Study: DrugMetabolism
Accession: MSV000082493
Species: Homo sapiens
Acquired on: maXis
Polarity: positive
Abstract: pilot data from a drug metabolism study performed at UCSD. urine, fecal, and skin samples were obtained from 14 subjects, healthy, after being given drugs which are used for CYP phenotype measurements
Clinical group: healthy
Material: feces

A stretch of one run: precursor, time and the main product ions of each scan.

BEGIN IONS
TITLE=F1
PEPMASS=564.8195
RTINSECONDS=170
89.053 45
133.082 85
177.110 33
195.116 19
199.095 18
217.104 14
243.118 18
261.131 13
283.174 13
287.149 15
305.161 12
349.183 14
393.215 20
437.245 16
481.268 10
545.318 10
556.307 100
556.810 32
END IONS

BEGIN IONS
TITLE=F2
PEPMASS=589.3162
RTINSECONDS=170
89.054 5
133.084 7
155.066 2
177.109 3
261.132 1
287.148 2
305.163 2
331.175 2
349.186 1
437.233 2
578.322 7
578.821 5
579.322 2
586.303 22
586.805 11
587.304 4
587.802 2
589.312 100
END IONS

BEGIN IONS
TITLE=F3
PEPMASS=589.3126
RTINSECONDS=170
89.053 4
133.082 6
177.110 3
217.103 2
305.158 2
349.187 1
393.206 1
437.234 2
481.265 2
525.290 1
578.320 9
578.820 7
579.323 3
586.302 19
586.806 12
587.307 5
587.807 2
589.311 100
END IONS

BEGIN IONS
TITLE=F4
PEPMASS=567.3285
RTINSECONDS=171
89.053 56
95.043 12
133.081 100
175.091 12
177.111 38
195.120 18
199.093 12
239.143 15
283.174 10
287.148 12
327.197 16
331.173 11
437.235 13
556.311 12
556.807 14
564.290 33
564.797 31
565.289 15
END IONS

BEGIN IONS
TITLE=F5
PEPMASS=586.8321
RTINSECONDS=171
89.054 36
133.082 77
175.093 14
177.110 16
195.120 14
199.096 16
243.123 18
261.132 17
349.184 15
375.203 11
393.212 17
437.234 17
525.281 13
564.289 12
578.321 100
578.823 46
579.323 28
585.235 11
END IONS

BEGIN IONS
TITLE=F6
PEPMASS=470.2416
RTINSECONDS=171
89.053 5
99.038 1
111.036 1
133.082 4
177.106 1
180.100 1
296.149 2
340.176 1
346.118 3
390.191 2
391.194 1
435.217 2
437.236 2
459.251 5
467.227 5
467.734 5
468.226 2
470.242 100
END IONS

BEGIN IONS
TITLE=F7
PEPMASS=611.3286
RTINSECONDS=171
89.054 3
133.082 5
155.067 1
177.111 2
243.121 1
261.128 1
393.212 1
437.239 1
481.262 2
600.334 9
600.838 5
601.330 2
601.833 1
608.318 18
608.819 12
609.324 7
609.823 2
611.325 100
END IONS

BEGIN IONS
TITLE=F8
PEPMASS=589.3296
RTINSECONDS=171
87.039 16
89.054 75
111.043 12
133.082 86
177.109 41
195.119 18
199.093 15
239.146 15
243.120 18
287.149 14
331.176 12
349.187 14
371.230 13
578.323 24
578.826 28
586.306 100
586.804 48
587.310 28
END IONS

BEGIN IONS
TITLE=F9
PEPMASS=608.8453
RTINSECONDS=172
89.055 39
133.081 65
177.110 44
261.129 16
287.147 14
305.152 17
331.173 16
343.165 25
349.183 21
393.210 12
437.240 21
481.267 16
597.851 19
598.356 12
600.334 100
600.834 68
601.338 25
607.303 18
END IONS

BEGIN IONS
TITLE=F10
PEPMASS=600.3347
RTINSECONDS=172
89.054 57
90.059 14
133.082 100
177.109 35
217.097 16
221.137 14
261.132 23
305.156 17
349.185 29
393.210 25
437.237 25
481.260 14
578.827 12
589.335 23
589.849 15
597.856 15
598.353 15
600.336 83
END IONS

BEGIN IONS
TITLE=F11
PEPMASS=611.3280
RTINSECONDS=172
89.054 7
133.082 14
177.110 6
195.120 2
243.122 2
283.178 1
287.149 2
331.171 2
393.210 2
437.235 2
600.333 10
600.837 7
601.340 2
608.318 18
608.820 9
609.323 5
609.819 2
611.326 100
END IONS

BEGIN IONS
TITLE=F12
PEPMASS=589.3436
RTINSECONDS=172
87.039 13
89.054 82
133.083 100
175.096 14
177.109 61
195.120 16
199.094 20
206.111 13
239.148 33
283.175 21
327.205 13
371.233 17
375.202 16
415.258 16
578.823 14
586.305 38
586.805 32
587.311 21
END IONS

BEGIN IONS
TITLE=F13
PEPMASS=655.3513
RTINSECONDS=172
89.054 3
133.079 4
177.111 7
239.151 2
261.131 2
283.179 2
337.102 3
338.110 3
393.207 3
507.282 3
644.361 7
644.864 7
645.365 4
652.344 23
652.848 11
653.342 9
653.843 4
655.351 100
END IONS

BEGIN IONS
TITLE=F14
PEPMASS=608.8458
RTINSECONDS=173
89.053 100
133.083 89
151.093 14
177.109 55
195.120 30
199.093 17
221.135 15
243.121 22
283.176 15
287.142 14
327.201 14
375.201 21
437.244 15
481.262 13
600.335 60
600.834 42
601.328 21
607.323 16
END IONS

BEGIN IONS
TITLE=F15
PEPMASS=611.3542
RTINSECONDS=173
89.055 87
133.082 100
134.086 14
155.068 20
175.093 15
177.109 67
195.120 35
239.153 18
261.136 14
283.177 22
287.150 20
316.183 14
327.201 18
331.174 19
371.226 15
608.315 80
608.823 30
609.328 17
END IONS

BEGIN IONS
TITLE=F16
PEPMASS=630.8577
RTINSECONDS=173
87.038 15
89.054 61
133.083 100
177.111 46
217.103 15
239.145 16
261.132 12
283.175 15
287.146 18
305.154 13
331.173 15
393.207 10
437.231 10
525.288 12
622.347 76
622.851 44
623.356 16
623.847 12
END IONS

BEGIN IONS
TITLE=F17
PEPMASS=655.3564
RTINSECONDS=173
89.055 4
133.082 6
177.111 3
221.138 1
261.131 2
287.150 1
337.113 2
349.185 1
437.233 1
481.260 2
644.360 8
644.862 6
645.353 1
652.343 16
652.848 9
653.346 7
653.847 2
655.351 100
END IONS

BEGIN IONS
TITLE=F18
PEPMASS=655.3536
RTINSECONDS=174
89.054 3
133.081 6
177.111 3
243.124 1
261.133 1
287.149 1
305.159 1
349.182 1
393.209 1
437.241 2
481.259 2
644.358 11
644.861 7
645.365 4
652.341 16
652.849 12
653.350 6
655.352 100
END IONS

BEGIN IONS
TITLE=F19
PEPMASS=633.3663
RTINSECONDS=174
89.054 44
133.083 100
155.068 12
175.094 11
177.109 37
195.123 11
221.136 15
239.150 19
243.121 13
283.178 13
287.147 19
327.200 19
375.202 11
622.345 19
622.847 12
630.333 50
630.832 41
631.341 18
END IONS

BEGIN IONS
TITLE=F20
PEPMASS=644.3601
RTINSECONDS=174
89.054 50
131.069 11
133.081 100
175.092 12
177.111 53
239.144 11
243.121 15
261.130 33
287.145 16
305.157 33
349.186 27
393.209 32
437.234 28
481.265 26
525.290 16
600.323 11
633.373 20
644.361 66
END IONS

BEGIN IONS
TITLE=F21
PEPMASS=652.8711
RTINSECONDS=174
89.054 68
133.083 100
177.109 43
239.149 15
243.119 15
261.129 20
305.157 22
337.105 96
338.109 15
349.181 22
393.211 35
437.235 37
481.264 33
525.295 22
642.393 17
644.361 97
644.865 74
645.363 24
END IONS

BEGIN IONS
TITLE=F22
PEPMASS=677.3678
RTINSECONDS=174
89.054 6
133.082 9
177.113 4
217.103 2
261.131 1
283.176 3
287.147 2
305.155 3
393.212 2
481.264 2
666.372 8
666.873 4
667.377 2
674.356 20
674.857 12
675.362 7
675.867 2
677.364 100
END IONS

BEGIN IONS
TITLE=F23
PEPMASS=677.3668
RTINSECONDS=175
89.055 3
133.082 5
177.109 3
261.136 1
283.174 1
305.161 1
349.182 1
365.141 1
393.209 1
437.233 1
481.262 2
666.374 10
666.878 8
667.381 3
674.356 18
674.866 14
675.373 6
677.365 100
END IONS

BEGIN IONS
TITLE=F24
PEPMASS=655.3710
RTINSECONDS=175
87.039 21
89.054 46
133.083 100
177.111 82
195.118 13
239.148 18
243.121 14
283.176 22
287.149 15
331.173 19
375.201 14
644.361 55
644.863 23
645.362 17
652.342 98
652.852 73
653.365 34
653.868 14
END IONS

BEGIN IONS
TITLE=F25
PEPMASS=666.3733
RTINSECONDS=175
89.054 44
133.084 85
177.110 58
199.094 16
217.102 35
221.139 14
261.130 14
305.156 24
349.185 26
393.215 24
437.240 28
481.267 32
525.281 29
655.379 23
655.884 21
663.338 14
664.393 16
666.373 100
END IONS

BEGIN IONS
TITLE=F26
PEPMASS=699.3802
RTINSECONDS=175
89.054 5
133.083 11
177.109 8
283.177 2
327.196 2
375.201 2
393.221 2
437.240 4
463.252 2
481.267 2
666.367 3
666.881 2
688.387 7
688.888 3
696.367 12
696.875 10
697.370 7
699.378 100
END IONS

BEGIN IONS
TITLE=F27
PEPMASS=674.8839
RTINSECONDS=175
89.054 44
133.082 87
177.110 49
221.141 18
305.154 17
349.187 23
375.195 17
437.235 26
481.271 22
525.289 25
569.317 16
644.864 22
663.899 29
664.897 17
666.375 100
666.874 79
667.372 39
667.875 20
END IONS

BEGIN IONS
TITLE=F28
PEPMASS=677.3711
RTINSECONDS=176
89.054 6
133.082 13
177.109 7
195.121 1
199.094 2
221.136 1
283.173 2
327.197 2
375.200 2
437.238 2
481.262 2
666.374 9
666.873 7
667.378 2
674.356 14
674.878 11
675.371 6
677.365 100
END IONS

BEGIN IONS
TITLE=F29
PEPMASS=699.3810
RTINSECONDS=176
89.054 3
133.082 5
177.110 3
221.137 1
305.156 1
393.208 1
437.236 2
481.261 2
525.281 1
666.382 1
688.388 9
688.891 7
689.393 2
696.370 17
696.875 12
697.376 8
697.879 3
699.377 100
END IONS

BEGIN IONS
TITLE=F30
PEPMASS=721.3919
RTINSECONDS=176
89.054 11
133.081 16
177.108 8
265.163 4
283.174 3
305.162 3
371.229 5
393.210 5
419.225 4
569.311 4
688.890 4
710.396 9
710.902 9
711.403 3
718.380 16
718.889 15
719.392 10
721.389 100
END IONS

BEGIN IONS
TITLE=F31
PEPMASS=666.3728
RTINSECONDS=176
89.055 57
133.083 78
137.055 13
177.110 77
195.119 13
217.101 26
221.136 14
261.129 19
349.186 25
393.208 39
437.244 38
481.261 28
525.286 45
655.374 23
663.340 15
663.894 24
664.382 15
666.376 100
END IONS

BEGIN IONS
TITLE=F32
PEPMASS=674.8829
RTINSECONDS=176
87.038 16
89.055 53
131.066 11
133.082 100
155.070 9
177.110 50
217.103 9
221.139 27
243.121 9
283.176 15
305.157 9
327.200 11
331.177 12
415.250 12
481.262 12
666.376 38
666.876 30
667.379 18
END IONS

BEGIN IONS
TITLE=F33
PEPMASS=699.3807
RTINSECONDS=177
89.054 8
133.082 12
177.110 5
195.123 2
305.159 2
349.184 2
393.213 2
437.235 2
481.265 2
569.315 2
688.383 7
688.890 6
689.387 2
696.369 14
696.873 12
697.379 7
697.867 2
699.377 100
END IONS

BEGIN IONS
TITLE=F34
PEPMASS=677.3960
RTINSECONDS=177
87.039 22
89.054 80
133.082 100
175.093 11
177.109 46
195.120 12
239.150 14
283.178 14
327.203 19
331.173 15
371.225 19
375.197 13
415.250 11
437.233 19
666.376 11
674.353 86
674.854 41
675.380 22
END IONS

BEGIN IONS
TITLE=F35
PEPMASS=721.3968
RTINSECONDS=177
89.055 2
133.082 6
177.110 4
287.148 1
305.159 1
393.207 1
437.236 2
481.263 1
511.124 1
525.283 2
710.401 10
710.900 6
711.396 3
718.379 16
718.891 20
719.393 8
719.885 3
721.391 100
END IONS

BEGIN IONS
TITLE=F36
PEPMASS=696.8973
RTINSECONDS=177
89.053 69
131.067 10
133.082 100
177.110 55
199.092 14
243.122 14
283.173 21
305.157 12
327.201 26
331.179 10
463.251 14
481.261 10
482.268 13
525.289 11
569.316 18
688.386 48
688.894 26
689.392 13
END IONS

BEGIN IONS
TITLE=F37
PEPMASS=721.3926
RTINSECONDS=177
89.054 6
133.082 12
177.110 6
221.135 2
243.120 2
287.151 2
305.157 2
437.235 2
481.263 3
525.286 3
569.314 2
710.397 7
710.903 6
711.404 3
718.380 17
718.901 18
719.397 8
721.391 100
END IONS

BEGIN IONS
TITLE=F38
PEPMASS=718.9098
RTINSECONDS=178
89.055 63
133.082 100
155.067 14
177.108 41
221.136 15
243.125 16
261.129 12
305.154 11
327.198 11
331.176 13
371.235 13
437.238 20
481.267 14
525.285 11
707.924 15
710.401 41
710.897 33
711.393 16
END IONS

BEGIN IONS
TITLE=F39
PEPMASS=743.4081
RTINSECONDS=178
89.053 2
133.083 7
177.110 3
283.176 1
305.156 2
375.199 2
393.211 2
437.239 2
481.259 3
525.288 3
569.314 1
732.414 8
732.916 5
733.414 3
740.395 16
740.910 14
741.426 11
743.403 100
END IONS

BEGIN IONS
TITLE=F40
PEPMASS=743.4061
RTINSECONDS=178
87.038 1
89.055 3
133.081 8
175.091 1
177.110 4
243.121 1
283.173 2
349.189 1
481.262 2
525.283 2
613.346 1
732.413 9
732.913 6
733.418 4
740.397 14
740.914 19
741.420 12
743.404 100
END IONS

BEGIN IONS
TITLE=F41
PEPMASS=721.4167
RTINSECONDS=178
89.053 20
133.082 100
177.109 39
199.094 10
221.138 21
239.148 12
243.121 15
283.176 14
287.147 9
327.204 19
371.227 12
710.406 29
710.902 24
711.406 11
718.386 43
718.890 26
719.406 30
719.903 18
END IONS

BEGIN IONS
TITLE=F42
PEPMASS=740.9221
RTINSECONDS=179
87.038 20
89.054 49
133.082 100
177.111 61
221.137 21
239.147 18
283.174 11
287.148 11
327.204 14
353.218 10
371.231 11
393.212 11
415.259 14
525.293 12
732.410 56
732.921 38
733.429 11
740.912 75
END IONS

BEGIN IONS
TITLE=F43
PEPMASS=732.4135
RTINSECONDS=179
87.037 15
89.054 44
133.081 87
177.110 46
261.132 16
305.159 23
331.178 21
349.180 16
393.210 20
481.258 21
525.284 22
569.321 29
613.346 16
721.429 26
729.380 20
729.931 17
730.440 32
732.410 100
END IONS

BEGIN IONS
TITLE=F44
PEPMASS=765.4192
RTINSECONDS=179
89.054 4
133.082 10
177.110 4
221.138 1
239.143 2
305.161 2
481.262 3
525.287 1
526.290 1
569.319 2
732.427 2
754.425 9
754.926 8
755.425 2
762.409 18
762.929 22
763.438 12
765.417 100
END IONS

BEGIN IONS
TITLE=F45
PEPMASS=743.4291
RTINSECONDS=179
89.054 64
117.087 12
131.064 11
133.083 100
134.086 11
175.095 16
177.109 34
221.135 23
283.174 23
287.151 19
371.230 12
375.198 11
732.411 28
732.923 15
740.397 54
740.903 59
741.410 30
741.917 13
END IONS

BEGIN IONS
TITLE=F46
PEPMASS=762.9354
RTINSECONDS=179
89.054 61
133.082 100
177.107 77
305.156 26
327.200 25
371.216 18
437.237 26
463.250 18
492.301 16
526.288 21
569.310 24
613.342 17
743.429 23
751.949 27
754.426 74
754.927 45
755.442 49
755.925 19
END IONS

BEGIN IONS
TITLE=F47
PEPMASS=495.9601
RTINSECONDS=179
87.038 8
89.054 74
90.059 7
111.039 8
124.078 10
133.082 100
134.085 11
135.087 7
155.069 8
166.083 8
175.089 10
177.109 39
221.134 8
239.144 12
283.174 12
393.207 8
415.238 7
459.279 8
END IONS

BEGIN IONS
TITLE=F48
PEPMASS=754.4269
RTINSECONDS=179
89.054 71
133.081 100
155.070 22
177.112 76
199.093 26
221.134 23
305.160 63
349.185 35
437.233 60
481.257 38
525.291 42
569.314 38
657.360 28
743.413 24
751.883 34
751.940 42
752.377 30
754.427 91
END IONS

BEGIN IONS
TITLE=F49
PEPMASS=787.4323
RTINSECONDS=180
89.054 4
133.082 5
177.110 5
375.199 1
393.209 1
419.228 1
437.231 2
481.264 2
525.288 3
551.309 1
754.417 2
776.441 8
776.942 4
777.446 3
784.422 10
784.945 23
785.452 14
787.430 100
END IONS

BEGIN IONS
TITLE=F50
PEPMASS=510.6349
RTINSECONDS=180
80.048 11
87.040 26
89.055 100
113.058 12
133.082 82
134.084 10
137.057 11
155.067 13
157.086 11
177.109 48
221.135 13
239.149 17
254.150 16
283.174 22
305.156 10
327.203 10
415.251 14
437.231 10
END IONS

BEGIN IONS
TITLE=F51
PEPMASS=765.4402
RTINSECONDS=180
89.054 100
131.069 28
133.082 100
177.110 56
178.112 17
287.151 33
327.195 19
371.225 17
375.200 26
437.241 18
481.264 16
754.429 38
754.929 32
762.409 70
762.932 81
763.425 55
763.482 18
763.922 25
END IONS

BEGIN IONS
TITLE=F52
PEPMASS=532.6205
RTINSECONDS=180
89.055 24
131.066 6
133.081 30
177.109 8
188.101 6
221.140 5
243.124 6
349.184 8
393.211 7
437.234 11
459.279 6
481.262 15
507.277 5
517.262 5
525.291 15
530.614 74
530.948 55
532.618 100
END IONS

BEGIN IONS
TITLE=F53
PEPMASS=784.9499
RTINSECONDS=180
89.054 24
133.082 84
134.087 14
177.111 49
221.132 22
331.178 12
437.240 14
525.284 14
613.326 15
614.338 15
754.439 14
773.968 16
776.442 21
776.943 37
777.439 16
777.941 11
782.481 18
784.944 100
END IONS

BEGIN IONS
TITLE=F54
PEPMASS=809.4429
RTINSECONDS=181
89.053 3
133.083 10
177.109 6
221.136 2
265.166 2
294.170 1
437.236 2
481.263 2
569.321 2
716.173 1
776.433 3
798.453 11
798.959 5
799.453 4
806.435 13
806.960 21
807.461 25
809.442 100
END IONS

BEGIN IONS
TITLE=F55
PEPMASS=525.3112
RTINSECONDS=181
81.028 10
87.039 19
89.054 91
95.043 9
113.055 6
131.066 11
133.082 100
146.091 7
151.093 9
177.109 40
221.134 6
239.148 6
283.171 9
287.147 9
415.252 7
459.282 7
481.264 9
523.209 9
END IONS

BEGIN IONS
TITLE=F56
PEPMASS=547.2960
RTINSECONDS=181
87.039 6
89.054 18
133.082 17
144.073 5
177.110 6
232.125 4
261.135 4
303.170 5
337.102 21
393.209 6
437.238 9
481.265 8
482.259 5
525.287 14
526.303 4
545.286 62
545.622 42
547.292 100
END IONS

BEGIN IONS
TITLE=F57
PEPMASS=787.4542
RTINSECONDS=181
87.037 30
89.054 59
133.082 100
177.109 63
265.169 20
283.177 28
481.229 15
569.319 16
613.342 15
754.420 16
776.439 25
776.936 40
777.445 22
784.428 49
784.873 20
784.941 80
785.446 51
785.952 21
END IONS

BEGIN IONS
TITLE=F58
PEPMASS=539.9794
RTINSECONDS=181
87.038 15
89.054 81
131.065 12
133.082 100
134.088 12
155.069 8
177.110 34
178.119 7
243.121 11
283.171 9
287.151 6
327.201 9
371.221 6
437.237 11
481.264 11
523.265 7
525.290 9
537.951 8
END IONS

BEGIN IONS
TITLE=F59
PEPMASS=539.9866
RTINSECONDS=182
87.039 11
89.054 90
99.037 8
133.082 100
155.066 7
177.110 47
195.123 7
199.122 8
221.138 12
239.149 11
243.123 9
331.174 7
375.198 7
415.252 14
459.277 17
503.303 8
525.282 8
538.299 8
END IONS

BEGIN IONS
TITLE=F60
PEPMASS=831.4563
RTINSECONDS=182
89.054 6
133.083 4
166.087 3
177.110 5
180.102 3
221.140 4
265.161 3
303.167 4
305.159 3
327.210 3
437.245 3
820.464 13
820.962 4
821.483 4
828.449 10
828.967 18
829.478 16
831.457 100
END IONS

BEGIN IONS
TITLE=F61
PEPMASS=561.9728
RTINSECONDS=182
87.036 7
89.055 23
133.081 21
166.087 5
177.110 9
261.127 7
287.151 5
303.169 4
337.100 4
393.209 5
437.236 12
481.262 9
482.267 6
525.283 10
554.644 8
559.960 52
560.297 33
561.967 100
END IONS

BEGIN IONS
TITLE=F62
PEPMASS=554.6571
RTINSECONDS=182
87.038 12
89.054 81
133.082 100
134.083 10
155.067 10
155.094 9
177.110 53
201.109 8
221.140 8
239.147 8
283.176 16
327.200 11
375.202 8
415.259 13
437.242 9
459.282 10
481.260 12
525.284 17
END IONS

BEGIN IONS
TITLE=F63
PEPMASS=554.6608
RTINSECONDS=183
89.054 36
124.077 9
133.082 100
144.076 6
166.085 6
177.110 32
215.137 7
219.127 6
221.134 6
239.145 12
283.175 13
287.147 10
327.204 6
371.227 6
415.251 6
459.284 6
481.282 7
547.337 8
END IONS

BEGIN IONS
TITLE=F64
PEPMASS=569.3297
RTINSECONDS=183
87.037 24
89.054 80
90.058 13
133.082 100
134.087 10
166.089 12
177.108 56
195.117 11
221.136 17
239.147 12
243.121 10
283.174 12
305.154 10
331.170 15
349.187 15
375.215 9
503.309 12
566.284 10
END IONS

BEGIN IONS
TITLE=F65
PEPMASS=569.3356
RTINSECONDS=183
87.036 26
89.054 100
133.082 83
134.083 12
166.085 12
177.112 36
180.096 17
199.123 12
265.151 18
283.174 18
327.203 12
393.213 18
415.247 15
467.931 11
547.185 10
547.335 13
555.782 11
567.336 19
END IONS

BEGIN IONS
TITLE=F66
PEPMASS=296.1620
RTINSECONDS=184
83.079 30
110.052 11
124.071 66
125.081 69
126.088 100
127.092 24
178.088 12
224.125 14
255.104 9
267.164 10
269.128 14
271.137 15
272.150 12
284.150 12
285.158 32
286.169 18
288.168 19
296.162 58
END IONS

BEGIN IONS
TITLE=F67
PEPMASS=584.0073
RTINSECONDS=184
87.040 21
89.054 82
131.070 13
133.081 100
166.090 20
177.110 77
180.098 14
199.123 27
219.122 20
221.138 25
321.140 15
331.172 15
371.228 19
481.253 17
525.288 23
569.325 16
581.363 17
581.985 18
END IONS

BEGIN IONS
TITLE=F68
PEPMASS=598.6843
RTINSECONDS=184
89.053 13
133.083 16
177.109 6
343.168 8
344.172 25
345.177 30
346.180 19
347.177 4
469.252 8
470.260 18
471.258 8
595.340 100
596.342 35
END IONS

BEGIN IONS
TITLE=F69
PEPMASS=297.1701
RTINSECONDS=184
83.080 24
124.071 33
125.081 17
126.087 100
127.090 6
136.073 6
164.065 5
211.122 14
212.129 6
225.131 9
239.121 5
270.132 6
271.142 9
284.149 5
285.159 33
286.159 11
295.154 5
297.171 32
END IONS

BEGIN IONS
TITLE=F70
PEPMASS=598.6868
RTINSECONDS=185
344.172 7
345.180 27
346.182 13
470.265 42
471.267 20
595.347 100
596.351 67
END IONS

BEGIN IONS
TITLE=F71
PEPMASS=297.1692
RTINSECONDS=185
109.079 11
124.070 18
125.079 51
126.087 100
136.071 12
169.105 15
180.097 12
193.105 12
206.036 15
211.122 12
212.128 16
225.134 21
226.146 21
266.131 12
283.150 21
285.159 48
293.073 16
295.169 17
END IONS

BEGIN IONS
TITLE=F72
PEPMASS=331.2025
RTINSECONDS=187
76.022 10
145.099 8
149.057 69
167.123 8
192.099 13
203.012 9
205.119 12
206.118 43
206.146 11
207.123 13
208.132 100
211.070 9
219.214 9
269.081 14
280.147 8
289.139 10
291.165 12
331.199 28
END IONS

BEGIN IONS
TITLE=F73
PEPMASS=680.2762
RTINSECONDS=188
206.115 23
207.122 4
208.133 12
246.158 5
278.124 13
307.145 9
322.113 14
329.184 17
330.188 8
331.201 100
332.206 23
333.208 5
337.099 5
365.138 15
366.138 4
447.191 4
511.204 5
555.184 5
END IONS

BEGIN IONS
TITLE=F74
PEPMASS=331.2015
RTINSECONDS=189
97.096 10
107.082 9
124.071 19
148.112 12
149.055 34
149.133 9
168.099 15
173.122 7
186.124 7
187.064 11
206.115 77
207.120 21
208.134 100
212.999 14
288.120 9
307.217 11
313.113 11
331.197 46
END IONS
